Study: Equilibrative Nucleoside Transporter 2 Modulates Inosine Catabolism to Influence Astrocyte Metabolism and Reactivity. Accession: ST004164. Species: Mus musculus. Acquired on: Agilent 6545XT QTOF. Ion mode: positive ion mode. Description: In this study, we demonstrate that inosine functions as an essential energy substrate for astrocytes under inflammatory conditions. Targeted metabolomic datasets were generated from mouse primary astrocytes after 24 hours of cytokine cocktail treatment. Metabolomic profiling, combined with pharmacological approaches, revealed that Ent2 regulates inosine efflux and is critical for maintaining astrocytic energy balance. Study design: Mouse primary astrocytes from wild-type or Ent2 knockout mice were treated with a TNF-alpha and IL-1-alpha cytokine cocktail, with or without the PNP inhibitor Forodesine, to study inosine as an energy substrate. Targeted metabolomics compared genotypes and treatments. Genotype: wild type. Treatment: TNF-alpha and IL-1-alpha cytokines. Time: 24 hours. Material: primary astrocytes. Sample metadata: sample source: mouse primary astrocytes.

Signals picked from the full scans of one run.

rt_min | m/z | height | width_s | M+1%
1.27 | 116.107 | 2.2e4 | 5 | 6
1.27 | 386.155 | 3.5e3 | 4 | 22
1.27 | 164.143 | 3.2e3 | 5 | -
1.27 | 268.981 | 3.2e3 | 4 | -
1.27 | 114.967 | 2.8e3 | 7 | -
1.27 | 101.071 | 1.7e3 | 4 | -
1.27 | 162.127 | 1.5e3 | 5 | -
1.27 | 152.107 | 1.5e3 | 5 | -
1.27 | 237.195 | 1.4e3 | 5 | -
1.28 | 100.075 | 1.6e3 | 5 | -
1.28 | 138.091 | 3.0e4 | 2 | 5
1.28 | 130.086 | 2.8e3 | 2 | -
1.28 | 119.086 | 2.5e3 | 3 | -
1.28 | 247.020 | 2.1e3 | 2 | -
1.28 | 96.068 | 1.9e3 | 3 | -
1.28 | 70.029 | 1.8e3 | 4 | -
1.28 | 281.160 | 1.7e3 | 2 | -
1.29 | 239.149 | 1.3e5 | 2 | 5
1.29 | 195.123 | 7.2e4 | 2 | 5
1.29 | 283.175 | 6.3e4 | 2 | 7
1.29 | 388.254 | 5.2e4 | 2 | 10
1.29 | 344.228 | 4.9e4 | 2 | 9
1.29 | 432.280 | 4.0e4 | 2 | 10
1.29 | 123.055 | 3.4e4 | 2 | 4
1.29 | 89.060 | 3.1e4 | 2 | 4
1.29 | 476.306 | 2.2e4 | 2 | 13
1.29 | 327.201 | 2.1e4 | 2 | -
1.29 | 187.053 | 1.9e4 | 2 | -
1.29 | 227.176 | 1.8e4 | 2 | 12
1.29 | 229.009 | 1.8e4 | 3 | 6
1.29 | 133.086 | 1.7e4 | 2 | -
1.29 | 300.201 | 1.7e4 | 2 | 9
1.29 | 217.104 | 1.6e4 | 2 | -
1.29 | 111.091 | 1.3e4 | 2 | 6
1.29 | 520.332 | 1.3e4 | 1 | 15
1.29 | 202.179 | 1.2e4 | 2 | -
1.29 | 368.013 | 1.2e4 | 3 | -
1.29 | 286.997 | 1.1e4 | 2 | -
1.29 | 261.130 | 1.1e4 | 2 | -
1.29 | 367.132 | 9.5e3 | 1 | -
1.29 | 564.357 | 7.0e3 | 1 | 20
1.29 | 97.076 | 6.7e3 | 2 | -
1.29 | 459.118 | 6.2e3 | 2 | -
1.29 | 371.227 | 5.7e3 | 1 | -
1.29 | 177.112 | 5.5e3 | 2 | -
1.29 | 305.157 | 4.4e3 | 1 | -
1.29 | 300.278 | 4.3e3 | 2 | 37
1.29 | 213.032 | 4.3e3 | 2 | -
1.29 | 400.342 | 4.1e3 | 2 | -
1.29 | 608.384 | 4.0e3 | 1 | -
1.29 | 312.046 | 3.9e3 | 1 | -
1.29 | 134.083 | 3.4e3 | 2 | -
1.29 | 244.263 | 3.4e3 | 2 | -
1.29 | 147.988 | 3.0e3 | 2 | -
1.29 | 143.082 | 2.9e3 | 2 | -
1.29 | 196.169 | 2.6e3 | 2 | -
1.29 | 139.123 | 2.5e3 | 3 | -
1.29 | 343.294 | 2.4e3 | 2 | -
1.29 | 297.101 | 2.4e3 | 1 | -
1.29 | 652.410 | 2.2e3 | 1 | -
1.29 | 100.113 | 1.9e3 | 2 | -
1.29 | 228.116 | 1.8e3 | 4 | -
1.29 | 277.104 | 1.8e3 | 1 | -
1.29 | 349.182 | 1.7e3 | 2 | -
1.29 | 299.208 | 1.6e3 | 2 | -
1.29 | 295.155 | 1.6e3 | 2 | -
1.29 | 153.138 | 1.6e3 | 2 | -
1.30 | 312.978 | 1.3e6 | 2 | 12
1.30 | 344.020 | 5.3e5 | 2 | 11
1.30 | 366.001 | 1.3e5 | 2 | 7
1.30 | 125.071 | 6.2e4 | 2 | -
1.30 | 402.072 | 2.0e4 | 2 | 11
1.30 | 157.097 | 1.9e4 | 2 | 6
1.30 | 257.971 | 1.2e4 | 2 | 9
1.30 | 381.974 | 1.2e4 | 2 | 10
1.30 | 83.060 | 1.1e4 | 4 | -
1.30 | 151.096 | 6.7e3 | 3 | -
1.30 | 502.292 | 4.5e3 | 2 | -
1.30 | 82.065 | 4.3e3 | 2 | -
1.30 | 108.044 | 4.1e3 | 2 | -
1.30 | 80.050 | 4.0e3 | 2 | -
1.30 | 348.031 | 3.5e3 | 2 | -
1.30 | 59.060 | 3.1e3 | 3 | -
1.30 | 404.084 | 2.9e3 | 2 | -
1.30 | 99.055 | 2.1e3 | 3 | -
1.30 | 393.150 | 2.0e3 | 2 | -
1.30 | 140.071 | 1.8e3 | 2 | -
1.30 | 113.071 | 1.8e3 | 2 | -
1.30 | 131.027 | 1.6e3 | 2 | -
1.31 | 298.098 | 3.3e5 | 2 | 9
1.31 | 136.062 | 6.6e4 | 2 | 4
1.31 | 314.989 | 5.5e4 | 3 | 11
1.31 | 82.052 | 7.7e3 | 4 | -
1.31 | 126.069 | 5.5e3 | 2 | -
1.31 | 81.045 | 5.0e3 | 3 | -
1.31 | 173.078 | 4.3e3 | 3 | -
1.31 | 110.071 | 3.9e3 | 6 | -
1.31 | 259.950 | 2.5e3 | 2 | -
1.31 | 119.035 | 2.1e3 | 2 | -
1.31 | 163.042 | 1.5e3 | 2 | -
1.32 | 130.159 | 3.1e3 | 4 | -
1.32 | 453.342 | 1.6e3 | 3 | 31
1.33 | 111.055 | 3.7e4 | 5 | 5
1.34 | 253.201 | 1.4e3 | 5 | -
1.37 | 175.053 | 2.9e3 | 4 | -
1.38 | 266.172 | 7.2e3 | 3 | 11
1.38 | 174.075 | 2.5e3 | 6 | -
1.38 | 226.180 | 1.8e4 | 3 | 12
1.38 | 244.190 | 2.4e3 | 3 | 15
1.38 | 198.185 | 1.6e3 | 3 | 25
1.43 | 181.108 | 7.2e3 | 7 | -
1.43 | 255.181 | 7.3e4 | 5 | 7
1.43 | 386.083 | 1.8e4 | 5 | 12
1.43 | 155.117 | 2.0e3 | 6 | -
1.46 | 314.992 | 4.5e3 | 4 | 14
1.46 | 346.034 | 3.3e3 | 5 | 15
1.46 | 224.128 | 3.2e3 | 37 | -
1.47 | 167.093 | 9.5e4 | 6 | 5
1.47 | 81.045 | 5.1e3 | 7 | -
1.47 | 118.086 | 2.4e3 | 36 | -
1.47 | 122.071 | 1.7e3 | 2 | -
1.47 | 212.164 | 1.5e3 | 4 | -
1.48 | 139.097 | 3.7e3 | 7 | 10
1.48 | 235.118 | 2.9e3 | 6 | 12
1.50 | 284.994 | 1.8e3 | 7 | -
1.52 | 132.012 | 2.6e4 | 7 | 4
1.54 | 150.112 | 4.6e3 | 10 | 8
1.58 | 213.032 | 1.5e3 | 8 | -
1.61 | 82.065 | 1.8e3 | 9 | -
1.62 | 86.096 | 1.5e3 | 35 | -
1.63 | 143.081 | 1.3e4 | 9 | -
1.63 | 108.044 | 1.9e3 | 9 | -
1.63 | 125.071 | 1.0e4 | 8 | 6
1.63 | 150.055 | 1.8e3 | 12 | -
1.64 | 126.055 | 2.0e3 | 9 | -
1.68 | 144.927 | 1.9e3 | 32 | -
1.68 | 119.035 | 2.3e4 | 8 | 5
1.68 | 92.024 | 2.0e3 | 9 | -
1.69 | 136.063 | 7.9e5 | 9 | 4
1.69 | 260.185 | 1.4e3 | 12 | -
1.70 | 109.051 | 3.2e3 | 9 | -
1.71 | 178.134 | 2.2e3 | 8 | -
1.76 | 138.066 | 2.4e3 | 17 | -
1.77 | 99.081 | 2.9e3 | 12 | -
1.77 | 116.107 | 5.3e3 | 11 | 9
1.77 | 58.065 | 2.3e3 | 13 | -
1.79 | 268.103 | 1.6e4 | 11 | 10
1.80 | 128.953 | 2.3e3 | 32 | -
1.80 | 98.975 | 1.6e3 | 40 | -
1.82 | 89.108 | 5.6e3 | 25 | -
1.82 | 98.096 | 3.1e3 | 27 | -
1.83 | 114.067 | 3.2e5 | 10 | 3
1.83 | 215.223 | 3.1e4 | 21 | 7
1.83 | 84.081 | 1.9e4 | 27 | 5
1.83 | 146.165 | 1.7e4 | 26 | 6
1.83 | 158.165 | 1.5e4 | 24 | 8
1.83 | 129.138 | 1.1e4 | 26 | 7
1.83 | 203.223 | 1.1e4 | 25 | 9
1.83 | 72.081 | 4.7e3 | 29 | -
1.83 | 112.112 | 3.6e3 | 30 | 11
1.83 | 127.122 | 3.0e3 | 27 | -
1.83 | 141.138 | 3.0e3 | 25 | 11
1.83 | 115.123 | 1.9e3 | 22 | -
1.84 | 121.040 | 4.2e5 | 11 | 4
1.84 | 93.045 | 4.0e4 | 10 | 5
1.84 | 139.050 | 2.8e4 | 10 | 5
1.84 | 227.223 | 1.6e4 | 27 | 10
1.85 | 159.028 | 4.4e3 | 4 | -
1.86 | 112.051 | 2.5e3 | 9 | -
1.87 | 137.046 | 3.0e5 | 3 | 3
1.87 | 127.073 | 3.6e3 | 3 | -
1.87 | 110.035 | 3.0e3 | 3 | -
1.87 | 246.170 | 1.5e3 | 6 | -
1.87 | 231.079 | 1.5e3 | 4 | -
1.88 | 115.086 | 2.1e3 | 2 | -
1.89 | 200.047 | 3.3e4 | 2 | 7
1.89 | 154.042 | 1.8e4 | 2 | 5
1.89 | 119.073 | 2.2e3 | 2 | -
2.07 | 88.064 | 3.0e3 | 13 | -
2.07 | 52.087 | 1.7e3 | 12 | -
2.07 | 181.037 | 1.6e3 | 12 | -
2.07 | 177.043 | 6.0e3 | 12 | -
2.07 | 179.040 | 5.3e3 | 13 | -
2.07 | 285.046 | 3.4e3 | 14 | -
2.07 | 105.090 | 2.6e3 | 13 | -
2.07 | 338.049 | 2.4e3 | 15 | -
2.07 | 287.043 | 2.0e3 | 13 | -
2.07 | 232.043 | 1.9e3 | 13 | -
2.07 | 283.049 | 1.7e3 | 13 | -
2.07 | 230.046 | 1.4e3 | 14 | -
2.09 | 340.046 | 1.8e3 | 15 | -
2.11 | 183.996 | 1.7e3 | 5 | -
2.12 | 137.045 | 1.3e4 | 5 | 5
2.12 | 112.051 | 2.0e3 | 5 | -
2.12 | 181.999 | 1.7e3 | 5 | -
2.13 | 136.062 | 2.1e3 | 11 | -
2.13 | 149.023 | 1.7e3 | 10 | -
2.17 | 99.055 | 6.4e3 | 5 | -
2.18 | 186.022 | 1.8e4 | 4 | 6
2.18 | 114.037 | 1.3e4 | 4 | 5
